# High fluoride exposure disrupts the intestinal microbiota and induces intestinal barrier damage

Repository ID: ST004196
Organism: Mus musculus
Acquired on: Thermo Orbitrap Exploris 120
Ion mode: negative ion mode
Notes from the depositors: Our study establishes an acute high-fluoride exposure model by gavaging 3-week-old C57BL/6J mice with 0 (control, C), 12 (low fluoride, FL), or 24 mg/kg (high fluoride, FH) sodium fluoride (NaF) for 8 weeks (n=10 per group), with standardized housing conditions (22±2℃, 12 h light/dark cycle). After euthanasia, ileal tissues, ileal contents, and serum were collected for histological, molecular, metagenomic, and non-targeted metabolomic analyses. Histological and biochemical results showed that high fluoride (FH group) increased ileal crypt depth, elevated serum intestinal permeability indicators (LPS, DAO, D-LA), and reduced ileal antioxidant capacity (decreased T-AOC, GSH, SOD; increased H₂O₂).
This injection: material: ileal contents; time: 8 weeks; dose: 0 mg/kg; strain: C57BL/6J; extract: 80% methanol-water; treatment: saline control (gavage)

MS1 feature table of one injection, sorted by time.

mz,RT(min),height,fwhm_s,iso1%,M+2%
737.5216,6.83,7.6e5,4,-,-
666.4029,6.83,5.5e5,6,55,-
558.4598,6.83,5.1e5,3,-,-
989.8288,6.83,4.8e5,2,67,-
470.1966,6.83,4.4e5,5,-,-
739.5107,6.83,4.2e5,7,-,-
905.6396,6.84,1.7e6,2,68,23
144.9306,6.84,1.0e6,8,-,-
520.3039,6.84,9.8e5,3,35,-
405.3138,6.84,5.7e5,3,-,-
862.6605,6.84,5.0e5,4,-,-
640.3708,6.84,4.9e5,2,-,-
550.2476,6.84,1.2e6,3,46,-
444.1046,6.84,6.6e5,2,-,-
502.3317,6.85,7.4e5,3,53,-
591.4943,6.85,5.6e5,3,-,-
834.6297,6.85,5.2e5,7,-,-
598.4969,6.85,7.6e5,4,-,-
474.2839,6.85,4.6e5,5,-,-
851.4998,6.85,4.2e5,4,-,-
644.4807,6.85,4.0e5,4,56,-
100.9295,6.85,1.6e6,6,-,-
724.4573,6.85,1.2e6,3,57,-
144.9169,6.85,1.1e6,3,-,-
144.9298,6.85,1.0e6,3,-,-
428.2027,6.85,4.4e5,2,-,-
476.3160,6.86,2.2e6,2,32,-
529.1192,6.86,1.5e6,3,48,-
475.3422,6.86,8.3e5,4,-,-
716.5941,6.86,6.1e5,4,-,-
680.4555,6.86,5.5e5,8,-,-
778.5212,6.86,4.1e5,6,-,-
365.2455,6.86,1.9e6,2,19,35
572.4804,6.86,1.4e6,4,38,-
576.2413,6.86,9.7e5,2,47,-
132.8676,6.86,9.6e5,4,-,-
599.5004,6.86,5.1e5,4,-,-
469.2614,6.87,1.9e6,5,38,-
427.1994,6.87,1.6e6,3,-,-
100.9296,6.87,1.2e6,3,-,-
590.4916,6.87,9.9e5,4,-,-
539.3033,6.87,7.0e5,5,-,-
511.3079,6.87,5.4e5,8,27,-
690.5793,6.87,4.2e5,4,-,-
341.1416,6.87,1.7e6,2,22,-
655.4417,6.87,8.6e5,6,45,-
448.2649,6.88,3.0e6,2,22,32
354.3002,6.88,2.7e6,3,24,-
454.2256,6.88,1.3e6,2,35,-
475.2842,6.88,8.1e5,2,-,-
593.4052,6.88,5.2e5,3,-,-
100.9605,6.88,5.1e5,4,-,-
390.2768,6.88,5.1e5,3,-,-
530.2239,6.88,3.9e5,2,-,-
510.2186,6.88,5.4e5,2,-,-
313.2740,6.88,4.7e5,2,-,-
574.4779,6.88,4.7e5,3,-,-
480.2762,6.88,4.5e5,3,-,-
458.0919,6.89,5.1e5,1,-,-
138.8898,6.89,4.0e5,5,-,-
454.3083,6.90,1.8e6,2,36,41
518.2571,6.90,3.3e6,3,44,11
396.2237,6.90,1.6e6,3,25,-
100.9294,6.90,1.1e6,4,-,-
416.1499,6.90,5.5e5,3,-,-
667.4625,6.90,4.6e5,1,-,-
433.1529,6.91,3.3e6,3,40,13
373.1976,6.91,1.2e6,3,23,-
380.2025,6.91,9.6e5,3,-,-
481.3277,6.91,6.4e5,3,40,-
720.3747,6.91,5.4e5,2,51,-
536.2671,6.91,5.2e5,2,-,-
799.5408,6.91,4.0e5,2,-,-
752.5677,6.91,1.4e6,2,59,25
199.8045,6.91,9.5e5,7,-,-
94.8093,6.91,8.4e5,3,-,-
746.5235,6.91,5.2e5,3,-,-
421.2442,6.91,3.9e5,2,-,-
197.8075,6.92,1.7e6,7,-,-
703.5722,6.92,4.0e5,3,-,-
423.2589,6.92,4.9e5,3,-,-
409.2433,6.93,5.3e5,3,-,-
430.3319,6.93,4.0e5,2,-,-
663.4822,6.93,3.9e5,1,-,-
195.8105,6.93,1.4e6,8,-,-
429.1728,6.93,7.8e5,3,42,-
155.8653,6.93,6.0e5,6,-,-
153.8682,6.94,7.7e5,11,-,-
236.8166,6.95,4.1e5,6,-,-
244.8481,6.95,6.2e5,18,-,-
201.8586,6.95,5.9e5,21,-,-
234.8194,6.96,9.3e5,7,-,-
200.8584,6.97,2.5e6,19,-,-
591.2655,6.97,3.8e5,12,-,-
100.9287,6.98,8.7e5,5,-,-
102.9376,6.99,6.6e5,2,-,-
455.1895,6.99,4.8e5,3,-,-
654.4391,7.00,1.0e6,7,-,-
409.2042,7.00,2.4e6,4,30,-
455.2459,7.00,2.1e6,4,37,5
604.4929,7.00,5.0e5,9,36,-
230.0526,7.00,4.0e5,3,-,-
117.9284,7.00,3.5e6,6,-,-
688.4448,7.00,2.2e6,8,-,-
572.4804,7.00,1.2e6,4,-,-
424.1468,7.00,7.5e5,3,30,32
468.0865,7.00,4.0e5,4,31,35
606.4854,7.01,3.0e6,4,37,33
100.9299,7.01,9.6e5,3,-,-
403.1785,7.01,7.8e5,3,30,-
567.4608,7.01,5.6e5,3,47,-
466.0893,7.01,4.8e5,3,-,-
453.1782,7.01,4.1e5,4,-,-
305.2480,7.01,4.0e5,3,-,-
480.2412,7.02,3.0e6,3,42,9
689.4474,7.02,1.1e6,8,32,13
100.9291,7.02,1.0e6,5,-,-
443.3119,7.02,4.7e5,2,32,-
502.2256,7.02,2.6e6,3,34,7
416.2926,7.02,1.1e6,3,26,37
633.5048,7.02,6.6e5,8,-,-
438.2768,7.02,5.3e5,3,35,48
570.5088,7.03,4.0e5,7,-,-
716.4409,7.03,1.2e6,8,47,-
340.2847,7.03,6.5e5,3,20,-
470.2876,7.03,4.5e5,2,-,-
100.9598,7.03,3.9e5,3,-,-
312.8354,7.04,3.2e6,26,-,-
706.4106,7.04,1.0e6,10,50,47
452.3159,7.04,4.4e5,3,43,-
478.3316,7.06,1.6e6,3,29,-
144.9301,7.06,4.4e5,10,-,-
578.2569,7.06,4.4e5,3,40,-
637.4311,7.06,6.3e5,3,37,-
407.2464,7.07,1.4e6,5,37,-
98.9390,7.08,3.8e6,10,-,-
379.3206,7.08,1.7e6,6,-,-
696.4497,7.08,4.2e5,9,56,-
624.5199,7.10,8.0e5,8,-,-
368.3160,7.11,2.5e6,3,24,5
313.8356,7.12,7.6e5,26,-,-
468.2413,7.12,5.3e5,3,26,-
100.9289,7.12,6.4e5,6,-,-
439.1999,7.13,5.3e5,3,40,-
444.3476,7.13,6.6e5,3,30,-
481.2620,7.16,1.1e6,9,42,-
342.2462,7.16,4.2e5,6,-,-
117.9284,7.16,2.0e6,1,-,-
568.2338,7.16,4.5e5,3,35,-
464.2927,7.17,1.6e6,3,-,-
857.6395,7.17,7.3e5,2,66,18
596.2285,7.17,4.6e5,3,55,-
526.2469,7.17,4.2e5,3,40,-
496.3032,7.18,1.8e6,3,28,-
491.3148,7.18,4.7e5,3,25,-
117.9284,7.18,2.1e6,1,-,-
377.2718,7.18,4.3e5,5,-,-
100.9291,7.19,5.5e5,5,-,-
475.3087,7.20,4.3e5,10,-,-
299.2585,7.21,2.2e6,4,20,-
405.1729,7.21,1.5e6,4,24,5
100.9297,7.22,5.7e5,1,-,-
256.8458,7.24,4.4e5,7,28,-
429.1941,7.24,4.2e5,3,-,-
696.4061,7.25,5.0e5,7,50,40
284.8406,7.25,4.9e5,14,29,-
184.9156,7.25,4.0e5,5,-,-
462.3191,7.26,5.7e5,4,-,-
117.9284,7.26,3.4e6,5,-,-
195.9972,7.27,3.9e5,12,-,-
457.3273,7.27,6.6e5,3,46,-
100.9288,7.28,1.1e6,2,-,-
248.9600,7.28,4.7e5,6,-,-
533.2911,7.28,4.6e5,14,-,-
661.4674,7.28,3.9e5,5,-,-
430.3083,7.28,2.3e6,3,32,32
575.4676,7.28,6.7e5,9,51,-
100.9368,7.29,1.8e6,5,-,-
572.4803,7.29,9.4e5,3,48,-
215.0324,7.29,5.2e5,4,-,-
453.2669,7.29,5.0e5,3,-,-
84.9385,7.29,4.9e5,6,-,-
100.9404,7.29,4.8e5,5,-,-
100.9389,7.29,4.8e5,7,-,-
738.5056,7.29,4.3e5,10,-,-
100.9597,7.29,4.0e5,5,-,-
216.8533,7.29,3.0e6,1,-,-
483.2774,7.29,1.7e6,14,35,-
379.1571,7.29,1.6e6,1,-,-
194.9054,7.29,1.5e6,1,-,-
383.1885,7.29,1.4e6,1,22,-
100.9291,7.29,1.3e6,4,-,-
443.2462,7.29,1.3e6,3,34,-
376.1278,7.29,9.1e5,4,-,-
689.5211,7.29,8.7e5,3,-,-
230.0527,7.29,8.3e5,4,-,-
527.3180,7.29,8.3e5,3,-,-
217.8535,7.29,6.9e5,1,-,-
716.5943,7.29,4.6e5,3,62,-
700.6063,7.29,4.4e5,4,57,-
453.3941,7.29,4.0e5,3,-,-
118.9266,7.30,2.4e6,4,-,-
479.2771,7.30,2.2e6,3,30,9
476.2773,7.30,1.9e6,3,30,-
128.9283,7.30,1.4e6,6,-,-
100.9294,7.30,1.0e6,5,-,-
916.6681,7.30,9.8e5,3,65,24
890.6919,7.30,9.2e5,5,67,-
473.2818,7.30,8.9e5,26,48,-
133.9233,7.30,8.8e5,6,-,-
187.9415,7.30,7.8e5,6,-,-
602.4453,7.30,6.0e5,5,37,-
463.2880,7.30,5.1e5,6,-,-
495.3129,7.30,4.9e5,6,-,-
100.9265,7.30,4.8e5,4,-,-
584.5244,7.30,4.6e5,4,37,-
419.3287,7.30,4.3e5,3,-,-
529.3154,7.30,4.1e5,4,-,-
635.4152,7.30,3.7e6,3,40,-
114.9338,7.30,3.6e6,5,-,-
100.9377,7.30,1.7e6,5,-,-
187.0469,7.30,8.0e5,4,-,-
588.4665,7.30,7.4e5,3,34,-
574.4507,7.30,5.7e5,2,-,-
726.6241,7.30,5.4e5,3,67,-
616.4617,7.30,5.1e5,4,-,-
328.9030,7.30,4.6e5,6,-,-
130.9288,7.30,4.4e5,5,-,-
467.3131,7.30,4.2e5,6,-,-
728.6388,7.30,4.2e5,3,39,-
409.2249,7.30,4.0e5,3,-,-
675.3924,7.30,3.9e5,7,47,-
374.1311,7.31,2.7e6,4,27,-
623.4993,7.31,2.2e6,4,35,-
454.3317,7.31,1.9e6,3,32,-
594.3947,7.31,1.9e6,4,49,11
583.2550,7.31,1.3e6,5,-,-
165.0189,7.31,1.2e6,3,-,-
442.1654,7.31,9.8e5,5,28,-
416.0737,7.31,6.8e5,3,-,-
497.2883,7.31,6.7e5,7,-,-
554.2570,7.31,5.4e5,3,-,-
690.5246,7.31,4.7e5,3,-,-
419.2558,7.31,4.4e5,8,-,-
637.4304,7.31,1.4e6,4,-,-
507.2721,7.31,1.2e6,11,30,-
764.5490,7.31,5.7e5,8,53,-
418.0705,7.31,4.4e5,3,-,-
100.9603,7.31,4.3e5,2,-,-
467.2996,7.31,4.0e5,7,45,-
521.4931,7.31,3.9e5,8,-,-
255.2324,7.32,5.2e5,4,-,-
584.2582,7.32,4.9e5,4,-,-
638.4338,7.33,7.0e5,3,-,-
546.2801,7.33,7.2e5,6,-,-
607.4207,7.33,1.6e6,5,44,-
597.3921,7.33,5.3e5,3,-,-
833.5177,7.33,4.0e5,11,-,-
749.5778,7.34,5.3e5,9,-,-
100.9299,7.34,6.7e5,2,-,-
257.8558,7.35,6.3e5,3,28,-
260.9158,7.37,8.6e5,4,-,-
403.1627,7.37,6.5e5,3,23,39
262.9112,7.37,4.0e5,3,-,-
292.8534,7.37,4.2e5,4,-,-
551.0932,7.38,1.0e6,3,24,81
408.8460,7.38,1.0e6,3,-,-
410.8411,7.38,8.2e5,3,13,29
334.8220,7.38,5.5e5,3,-,-
699.0236,7.38,5.2e5,2,29,95
330.8300,7.39,1.1e6,3,-,-
440.7821,7.39,7.3e5,5,19,68
90.9333,7.39,7.0e5,3,-,-
480.7562,7.39,5.6e5,3,-,-
556.7767,7.39,4.5e5,3,-,-
492.7805,7.39,3.6e6,2,16,34
102.9334,7.39,2.8e6,3,-,-
638.7148,7.39,2.1e6,2,18,70
636.7191,7.39,1.5e6,2,16,-
332.8258,7.39,1.1e6,3,-,-
296.8690,7.39,6.1e5,2,-,-
516.7096,7.39,5.8e5,3,29,53
298.8645,7.39,4.9e5,3,-,-
558.7724,7.39,4.8e5,3,-,-
150.9160,7.39,4.5e5,3,-,-
370.7751,7.39,3.9e5,3,-,-
148.9387,7.40,1.5e6,3,-,-
366.7835,7.40,1.5e6,3,14,67
104.9287,7.40,1.2e6,3,-,-
728.1481,7.40,9.5e5,3,33,71
642.7080,7.40,6.4e5,2,-,-
196.9215,7.40,6.3e5,3,-,-
150.9341,7.40,5.6e5,3,-,-
130.9394,7.40,5.0e5,4,-,-
337.8614,7.40,1.0e6,2,-,-
470.8164,7.40,8.7e5,1,-,-
189.9312,7.40,7.3e5,2,-,-
176.8588,7.40,6.3e5,6,-,-
472.8123,7.40,6.1e5,1,-,-
357.8486,7.40,4.1e5,3,-,-
174.9558,7.40,2.1e6,2,-,-
322.8861,7.40,2.0e6,2,-,-
91.0035,7.40,1.9e6,5,-,-
218.8531,7.40,1.6e6,8,-,-
174.8635,7.40,1.5e6,6,-,-
351.8664,7.40,8.2e5,4,15,31
324.8818,7.40,7.1e5,2,-,-
514.7131,7.40,5.1e5,3,26,-
698.1562,7.40,4.2e5,3,-,-
384.1601,7.41,1.7e6,2,22,-
362.8744,7.41,1.3e6,5,28,-
486.7885,7.41,1.3e6,2,28,-
220.8487,7.41,6.1e5,6,-,-
323.8719,7.41,5.8e5,3,-,-
599.3193,7.41,1.3e6,4,30,9
232.9310,7.41,5.1e5,4,-,-
726.1490,7.41,4.9e5,3,29,-
522.2831,7.41,4.3e5,4,-,-
796.5335,7.42,7.1e5,4,46,-
85.9464,7.42,5.6e5,3,-,-
320.8858,7.42,4.3e5,2,-,-
129.9361,7.42,3.6e6,4,-,-
91.0035,7.42,2.6e6,1,-,-
121.9993,7.42,1.5e6,32,-,-
438.7836,7.42,1.2e6,4,19,-
174.9257,7.42,6.2e5,4,-,-
510.2829,7.42,5.8e5,4,-,-
349.8662,7.42,4.7e5,3,-,-
130.9363,7.42,4.0e5,4,-,-
484.7888,7.43,6.3e5,3,-,-
623.2142,7.43,5.9e5,9,-,-
513.2693,7.43,5.1e5,6,-,-
516.2890,7.43,4.4e5,5,-,-
149.9942,7.43,6.4e5,24,-,-
311.1680,7.43,5.7e5,7,-,-
364.7832,7.43,4.7e5,7,-,-
221.0851,7.43,3.9e5,6,-,-
512.2680,7.45,2.0e6,6,-,-
358.8401,7.45,3.9e5,6,-,-
257.8559,7.46,1.2e6,6,22,-
678.1419,7.46,4.5e5,5,-,-
207.0694,7.46,4.1e5,8,-,-
281.1232,7.46,9.4e5,9,-,-
434.7135,7.47,6.3e5,5,32,36
229.0823,7.47,4.1e5,6,-,-
115.9205,7.47,3.5e6,3,-,-
346.5787,7.47,2.1e6,4,42,-
246.8634,7.47,1.8e6,6,-,-
314.7832,7.47,1.5e6,3,19,-
494.7887,7.47,9.5e5,8,-,-
466.7938,7.47,8.7e5,8,-,-
198.8640,7.47,7.2e5,3,-,-
161.9133,7.47,6.1e5,4,-,-
414.7081,7.47,5.4e5,2,32,-
724.1484,7.47,5.3e5,5,-,-
436.7834,7.47,5.1e5,8,-,-
235.8196,7.47,5.0e5,3,-,-
289.6165,7.47,4.7e5,6,45,-
361.7750,7.47,3.9e5,3,-,-
199.8507,7.47,3.6e6,4,-,-
118.9267,7.47,3.4e6,4,-,-
217.8536,7.47,2.7e6,3,-,-
261.8505,7.47,2.7e6,7,-,-
234.8194,7.47,2.6e6,3,-,-
416.7028,7.47,2.5e6,2,33,23
214.8589,7.47,1.5e6,2,7,-
201.8587,7.47,1.3e6,3,-,-
288.8582,7.47,1.2e6,6,-,-
244.8482,7.47,1.1e6,3,-,-
200.8511,7.47,9.2e5,3,-,-
299.7756,7.47,8.9e5,3,-,-
236.8167,7.47,8.5e5,2,-,-
462.7079,7.47,7.7e5,4,-,-
488.6331,7.47,6.1e5,2,38,45
614.2100,7.47,5.9e5,4,40,-
256.8457,7.47,4.9e5,3,-,-
464.7085,7.47,4.7e5,5,-,-
280.6215,7.48,3.0e6,10,-,-
136.8914,7.48,1.2e6,5,-,-
253.7934,7.48,8.2e5,3,-,-
317.6400,7.48,7.8e5,9,-,-
306.7491,7.48,7.0e5,3,33,47
341.7178,7.48,6.4e5,2,-,-
153.8682,7.48,6.0e5,5,-,-
235.8274,7.48,6.0e5,3,-,-
99.9257,7.48,6.0e5,3,-,-
255.7905,7.48,5.2e5,3,-,-
227.9001,7.48,5.2e5,3,-,-
155.8653,7.48,5.0e5,5,-,-
295.7358,7.48,5.0e5,2,-,-
135.8945,7.48,4.9e5,5,-,-
433.7052,7.48,4.8e5,4,-,-
219.8324,7.48,4.3e5,3,-,-
297.7326,7.48,4.2e5,2,-,-
347.5787,7.48,4.0e5,5,-,-
282.8214,7.48,4.0e5,5,-,-
396.5410,7.48,3.9e5,3,51,-
197.8076,7.48,1.4e6,3,-,-
195.8105,7.48,1.2e6,3,-,-
280.8244,7.48,1.1e6,5,-,-
